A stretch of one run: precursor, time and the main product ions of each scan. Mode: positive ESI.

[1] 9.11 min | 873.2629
59.0634 7
111.0976 5
184.0730 71
785.5817 27
855.7447 99
873.2563 100

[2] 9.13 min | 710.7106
59.0635 13
88.1127 13
264.2698 12
265.2729 4
369.3432 18
411.3400 17
437.3572 6
439.3731 16
439.3962 5
465.3895 26
467.4051 18
467.4223 6
493.4214 59
493.4516 7
521.4561 48
617.6271 6
629.6472 4
647.6489 32
669.2217 3
675.6031 22
675.6275 8
710.7130 100

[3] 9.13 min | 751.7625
88.1139 30
252.2688 1
264.2665 2
278.2806 1
292.2910 1
370.3579 1
432.3599 2
610.4927 1
628.6224 2
646.6439 28
652.6659 2
652.6965 1
664.6633 10
664.6967 1
665.5521 1
710.3621 4
710.3846 1
734.5305 1
734.5955 1
749.2108 1
751.7628 100

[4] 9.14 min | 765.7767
88.1134 6
102.1285 43
265.2618 3
579.5345 11
580.5394 31
624.4962 3
646.6552 6
648.6501 8
678.6680 3
730.6360 3
763.3539 3
765.7819 100

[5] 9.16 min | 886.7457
184.0726 2
571.4815 1
573.4860 2
575.5004 6
587.4659 12
589.4802 50
591.4770 1
591.4992 4
599.5032 22
601.5208 9
603.5311 2
613.4843 8
615.4973 5
785.5987 2
804.5453 1
842.5683 1
851.7071 4
869.7192 30
883.9155 2
886.7424 100

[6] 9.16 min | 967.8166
184.0733 13
184.0951 1
589.5042 1
599.4868 4
685.5544 2
880.7035 5
880.7336 1
907.6605 3
932.7502 2
967.8124 100

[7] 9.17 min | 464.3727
73.0606 4
74.0981 100
88.1139 27
117.0724 15
149.0271 35
326.9904 17
341.0154 26
383.2458 9
429.0735 10
429.0881 20
431.0974 10
447.1067 55
447.1246 98
464.3776 72

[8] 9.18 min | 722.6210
59.0640 26
203.1776 7
291.2308 17
339.2777 16
367.3275 8
369.3502 100
423.3430 7
425.3558 22
449.3609 33
451.3723 24
465.3874 16
477.3839 6
505.4209 9
521.4603 32
563.5043 11
589.5145 9
607.5706 7
671.5751 7
687.6145 12
687.6555 10
705.5042 18
720.3041 10

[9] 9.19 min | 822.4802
59.0630 16
59.0708 11
477.4255 62
762.6503 39
805.5009 100

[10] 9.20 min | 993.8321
88.1159 1
184.0731 18
370.3456 1
396.3597 3
711.5696 2
713.6021 1
715.6024 4
906.7072 12
933.5911 2
933.6516 6
976.7531 5
993.8264 100

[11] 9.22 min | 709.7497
88.1118 13
264.2671 4
305.2308 4
319.2101 4
339.2869 13
340.2946 14
369.3394 4
369.3571 5
370.3542 20
371.3576 22
372.3548 10
409.3718 9
410.3745 9
412.3880 6
429.3737 21
646.6346 14
649.6134 6
674.6128 100
691.5966 5
691.6809 14
692.5254 7
692.6296 7

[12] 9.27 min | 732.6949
88.1133 16
184.0714 13
311.2643 2
327.2330 2
337.2699 3
369.3575 5
370.3701 6
393.3506 2
433.3692 2
435.3750 4
672.6053 5
697.6179 14
697.6561 1
715.5962 1
715.6490 1
732.6937 100

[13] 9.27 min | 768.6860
88.1135 76
102.1307 13
129.0667 3
184.0752 46
184.0874 38
488.4865 22
495.4129 23
537.4858 18
579.5266 46
627.5235 79
627.5632 19
733.5977 7
766.1838 21
768.6885 100

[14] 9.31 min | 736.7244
59.0628 3
179.0007 3
263.2328 6
437.3629 58
439.3761 100
463.3774 82
465.3915 33
467.4174 3
491.4091 38
493.4241 11
517.7883 3
519.4396 24
521.4557 20
547.4687 35
549.4834 24
575.4999 77
603.5402 14
701.5723 8
701.6085 4
719.5810 11
719.6312 3
736.7225 19

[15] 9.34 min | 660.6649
149.1297 1
217.1862 1
264.2697 15
280.2885 2
282.2845 3
287.2782 2
291.2002 1
292.3025 9
369.3505 2
370.3586 5
371.3514 3
387.3594 7
630.6415 3
642.6472 11
643.5906 1
643.6210 1
660.6591 100

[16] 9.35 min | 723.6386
59.0627 15
88.1109 3
102.1330 1
339.2913 1
339.3091 1
423.3787 1
424.3819 3
450.3571 1
578.5072 4
608.5507 1
663.4409 1
688.6334 7
706.4752 3
721.2064 1
723.6362 100

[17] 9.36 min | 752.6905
88.1133 31
369.3560 3
392.2841 1
717.5875 2
718.6030 3
734.6160 8
752.6850 100

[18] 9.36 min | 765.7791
88.1121 45
102.1295 18
465.3881 16
466.3927 7
467.4038 9
467.4157 8
468.4114 10
492.4059 16
493.4079 8
509.3747 7
519.4346 11
548.4802 10
549.4756 7
575.5129 15
576.4906 9
580.5324 54
599.5012 15
660.6664 43
689.5740 8
748.6494 12
748.6938 7
765.7681 100

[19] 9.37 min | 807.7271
88.1137 22
184.0735 100
495.4254 22
495.4461 45
496.4413 91
523.4702 20
524.4744 16
549.4789 16
550.4789 12
550.5006 21
575.5007 35
576.4962 59
576.5203 33
577.5139 14
577.5319 22
578.5187 71
604.5094 11
604.5472 12
624.4813 23
748.4795 19
772.6395 13
790.6579 30

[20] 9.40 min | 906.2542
147.0634 1
149.0451 1
207.0332 1
221.0862 4
225.0413 1
281.0516 3
295.1013 1
341.0178 5
355.0715 13
369.1261 1
415.0210 1
429.0877 19
503.1093 3
651.1451 1
852.7382 1
870.7375 1
870.7767 1
889.2207 2
889.2509 1
893.7429 1
903.3295 1
906.2582 100

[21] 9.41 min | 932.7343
88.1139 4
339.2914 2
587.4608 4
621.4811 35
621.5317 3
623.5067 23
625.5228 2
631.5071 9
633.5043 2
649.5201 6
872.5831 3
879.7266 1
896.7427 5
915.7004 12
915.7335 10
932.7343 100

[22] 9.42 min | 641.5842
161.1303 3
310.2789 8
369.3521 100
641.5900 6

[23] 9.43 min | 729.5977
184.0752 2
343.2190 2
370.3686 6
377.2530 2
473.3527 1
664.4317 2
694.4554 7
712.5448 2
729.6028 100

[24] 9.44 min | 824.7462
184.0768 5
264.2671 13
311.2417 4
479.4036 8
502.4892 24
537.4858 4
544.5026 2
551.3975 4
551.4901 6
561.5077 5
601.5188 3
623.5042 9
623.5142 4
764.4948 3
764.5677 4
765.4659 6
765.5488 6
806.5545 4
806.7341 80
807.6310 2
807.6973 4
824.7369 100

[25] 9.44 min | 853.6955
59.0625 5
59.0695 5
184.0752 3
479.4835 7
766.5839 11
793.6064 7
853.6987 100

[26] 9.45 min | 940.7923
285.2226 3
419.3501 4
429.3715 10
461.3713 3
577.5175 14
601.5167 5
603.5286 20
617.4832 2
617.5157 3
623.4918 6
623.5156 3
625.5140 3
643.5186 6
649.5201 3
666.5281 4
810.6239 2
905.7591 37
905.8057 4
922.7771 5
923.7447 10
923.7770 3
940.7871 100

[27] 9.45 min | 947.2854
88.1125 9
102.1330 7
947.2849 100

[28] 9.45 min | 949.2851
59.0637 2
949.2811 100

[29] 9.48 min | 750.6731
88.1132 21
451.3785 2
453.3929 3
477.3899 3
479.4106 2
491.4099 2
493.4245 1
505.4225 1
522.5206 1
533.4532 1
535.4784 1
549.4855 5
561.4925 1
563.5020 1
575.5057 1
577.5181 1
589.5146 1
715.6505 1
732.7274 1
733.6290 1
748.2691 1
750.6707 100

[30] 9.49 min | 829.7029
59.0631 4
184.0751 6
185.0741 1
371.1551 1
478.3862 2
712.6594 2
732.5469 1
811.7651 1
812.6359 6
812.6748 4
822.7252 1
829.7007 100

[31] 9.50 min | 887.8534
88.1113 10
184.0728 6
573.4858 8
574.4824 38
574.5042 12
575.4913 82
576.4988 100
578.4994 7
587.4717 8
588.4573 7
590.4927 7
600.5068 16
601.4940 12
602.5350 28
782.7425 15
786.5900 47
786.6192 38
870.6576 6
870.7048 38
870.7319 21
870.7740 14
887.8433 50

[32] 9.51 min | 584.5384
156.1728 33
165.0909 100
177.0892 4
429.3761 39
441.1125 7
507.3282 8
524.2628 4
584.5377 91

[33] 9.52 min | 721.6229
59.0623 7
184.0728 2
314.1560 1
420.0460 1
451.2182 1
580.5201 1
580.5428 1
606.5709 3
721.6169 100

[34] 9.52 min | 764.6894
102.1285 30
184.0699 2
237.2184 3
465.3941 34
467.4103 17
491.4110 4
493.4210 100
519.4101 2
519.4396 24
521.4552 29
525.4713 2
547.4683 54
549.5075 5
575.4777 3
575.5070 26
577.5143 4
578.5096 3
579.5340 38
605.5563 2
623.5074 3
747.6481 6
762.2039 3

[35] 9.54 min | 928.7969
88.1126 54
184.0752 21
538.4090 15
575.5166 12
611.2672 12
615.4898 40
615.5133 10
617.5115 56
629.5003 12
631.5186 20
846.6636 14
849.4954 9
849.5196 19
849.5571 23
863.5854 28
868.4645 9
868.5851 19
877.6053 43
893.6276 100
893.7329 48
897.7506 19
911.7518 29

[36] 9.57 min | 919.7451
317.2496 3
575.5158 3
576.4998 5
600.5066 3
602.5213 11
604.5234 7
605.5408 3
606.5439 3
606.5607 4
618.5229 2
619.5229 7
621.5593 2
622.4868 3
623.5013 5
627.5248 5
630.5481 5
859.4723 3
859.5661 4
859.5867 6
859.6235 2
884.7764 36
919.7360 100

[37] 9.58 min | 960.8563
88.1134 8
599.4982 1
613.4887 1
625.5217 2
641.5143 1
649.5229 13
651.5286 6
663.4944 1
691.5030 1
900.5706 1
901.6997 1
909.7890 1
925.7764 3
943.6191 1
943.7075 1
943.7556 6
943.8104 3
960.8477 100

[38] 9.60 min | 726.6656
85.1024 1
88.1129 4
95.0863 1
155.1409 1
225.2215 2
326.3168 1
439.3639 2
439.3814 4
441.4073 1
453.3918 27
467.4062 25
481.4254 28
495.4450 4
509.4535 23
523.4470 1
523.4648 2
537.4886 17
551.5066 3
565.5367 1
726.6623 100

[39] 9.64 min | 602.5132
88.1142 72
295.2427 5
602.5170 100

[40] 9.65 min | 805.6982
59.0630 8
59.0729 1
184.0711 2
413.2575 4
414.2785 5
415.2140 2
415.2650 2
505.4144 1
601.5012 2
603.5241 3
604.5181 7
622.4839 3
667.4739 1
715.4428 2
746.4607 1
746.4828 6
786.7429 1
787.6100 1
787.7658 6
788.6445 5
795.6407 14
805.6965 100

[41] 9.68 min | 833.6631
59.0636 1
60.0719 1
184.0725 3
550.4722 1
575.4971 1
576.5031 6
650.5107 1
746.5583 1
773.4314 5
774.5063 2
816.6312 2
816.6652 5
816.7623 1
816.7966 1
833.6562 100

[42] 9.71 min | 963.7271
88.1122 4
291.2299 8
347.2598 4
559.4470 3
602.5377 1
650.5035 2
650.5251 1
651.5280 10
652.5224 3
652.5409 1
655.4634 1
655.5046 12
859.6459 1
861.5939 1
876.6681 1
946.7547 2
963.7214 100

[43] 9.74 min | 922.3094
147.1173 3
221.0807 10
223.0885 2
281.0529 10
282.0498 4
295.1093 16
299.0636 8
371.1271 16
602.5178 27
603.5386 11
604.5406 20
606.5588 6
619.4702 6
886.7919 33
922.3101 100

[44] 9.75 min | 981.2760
88.1149 3
291.2355 16
347.2618 10
355.0808 4
356.0655 3
429.0898 2
503.0962 4
504.1099 7
625.5048 3
625.5267 2
625.5451 3
655.4917 18
963.7253 100
981.2825 34

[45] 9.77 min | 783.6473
184.0743 15
185.0801 2
481.4170 2
501.3849 1
505.4173 1
505.4420 1
527.4013 1
600.5048 2
693.5748 1
724.4808 1
724.5093 1
781.1125 2
783.6451 100

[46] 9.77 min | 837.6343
184.0708 3
340.0256 2
517.4122 2
517.4327 2
519.4413 7
521.4631 4
543.4298 2
545.4520 3
549.4854 2
550.4946 6
571.4562 1
573.4789 5
575.5147 2
577.5137 5
577.5350 1
578.5258 10
578.5501 2
599.4838 1
599.5122 2
778.5941 1
778.6190 1
837.6339 100

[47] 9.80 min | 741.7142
439.3761 5
440.3767 8
467.4089 57
468.4129 100
495.4407 32
496.4435 60
523.4718 20
524.4739 57
551.5032 12
552.5055 37

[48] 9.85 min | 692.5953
121.1028 6
123.1192 6
161.0944 16
191.1012 2
191.1771 26
205.1225 10
397.3105 4
455.3590 8
577.5132 19
593.4739 13
675.5657 57
692.5904 100

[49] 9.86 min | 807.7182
59.0628 13
184.0714 8
467.4130 3
493.4194 3
493.4445 3
495.4357 1
508.4250 1
509.4354 1
509.4583 2
521.4724 3
549.4996 4
563.4847 1
576.4989 2
577.5104 5
578.5092 3
580.5165 1
605.5437 1
748.5580 2
748.5928 1
772.6742 1
790.6896 1
807.7151 100

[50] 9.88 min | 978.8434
60.0847 1
102.1282 32
369.3040 1
369.3528 1
597.4791 3
599.4943 2
599.5139 1
792.6791 1
792.7130 3
792.7332 1
918.4512 2
918.6635 2
934.7109 3
943.7867 2
943.8220 2
960.7346 1
960.8264 1
961.6622 1
961.7768 4
961.8373 2
978.8420 100

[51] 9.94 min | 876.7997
74.0971 2
88.1136 3
102.1282 21
184.0701 2
549.4834 5
551.5040 11
563.5001 4
565.5099 5
575.4990 15
576.5059 3
577.5070 11
577.5557 1
589.5084 2
596.4403 1
601.5189 6
603.4456 5
603.5343 13
789.6166 4
859.6929 15
859.7939 2
862.6878 2
876.7911 100

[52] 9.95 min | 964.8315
88.1133 12
102.1316 1
573.4853 3
575.5040 11
601.5225 1
603.5403 1
627.5271 1
651.5306 3
653.5469 13
656.4888 1
665.5083 1
691.5333 1
904.6816 1
947.6266 1
947.7605 4
947.7994 1
950.6899 1
964.8216 100

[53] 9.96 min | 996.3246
88.1154 3
207.0280 1
221.0816 10
222.0848 2
223.0829 2
225.0486 1
295.0871 1
295.1057 4
296.0938 6
297.1089 4
355.0669 2
369.1270 8
370.1456 4
371.1088 3
649.5175 7
650.5232 4
697.5226 4
979.2960 2
996.3327 100

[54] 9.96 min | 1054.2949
147.0674 1
184.0725 16
185.0769 5
185.0956 1
186.0765 2
221.0832 3
281.0476 5
295.0965 2
299.0777 1
299.0875 1
341.0286 1
355.0687 18
369.1250 3
373.0634 1
429.0846 4
429.1032 3
503.1137 9
577.1149 3
646.5822 2
1018.9595 2
1037.2676 7
1054.2972 100

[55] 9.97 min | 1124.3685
88.1131 15
184.0694 3
279.0896 6
296.2945 6
297.1685 3
845.7676 5
1018.8920 12
1106.9531 6
1124.3849 100

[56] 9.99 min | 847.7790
546.4598 8
547.4670 29
548.4730 64
549.4779 100
550.4819 75
551.4927 16
552.4957 11
572.4775 5
573.4800 18
574.4882 35
575.4934 52
576.4957 47
599.5022 7
600.5037 22
601.5081 50
602.5128 49
603.5229 7
604.5280 6
760.5822 8
812.7111 6
830.7200 66
845.0213 4

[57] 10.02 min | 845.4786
261.2211 5
263.2360 4
545.4555 22
546.4591 9
547.4717 100
548.4739 39
549.4865 46
550.4886 18
571.4705 35
572.4753 15
573.4860 61
574.4901 27
575.5018 11
576.5050 5
599.5019 53
600.5065 25
601.5173 10
602.5213 5
809.6990 5
810.7056 3
827.7096 25
828.7127 25

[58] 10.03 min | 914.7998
88.1137 8
339.2887 3
601.5170 12
603.5319 100
615.4955 8
897.7505 22

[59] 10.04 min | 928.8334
88.1135 1
102.1288 38
575.5090 1
577.5178 1
599.5042 1
601.5161 2
603.5344 4
655.4787 1
835.5136 1
911.7187 9
925.8207 1
928.8256 100

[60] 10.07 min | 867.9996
88.1141 27
89.1149 3
116.1425 7
197.0793 5
262.2534 9
550.4925 15
551.4960 22
551.5062 18
552.5093 8
568.5334 4
575.4874 3
576.5239 8
577.5205 34
578.5249 44
578.5466 17
579.5263 100
580.5330 72
607.5475 8
780.5457 31
850.6512 10
850.7006 10
850.7500 3

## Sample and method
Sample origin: Homo sapiens
Clinical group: control
Material: plasma
Title: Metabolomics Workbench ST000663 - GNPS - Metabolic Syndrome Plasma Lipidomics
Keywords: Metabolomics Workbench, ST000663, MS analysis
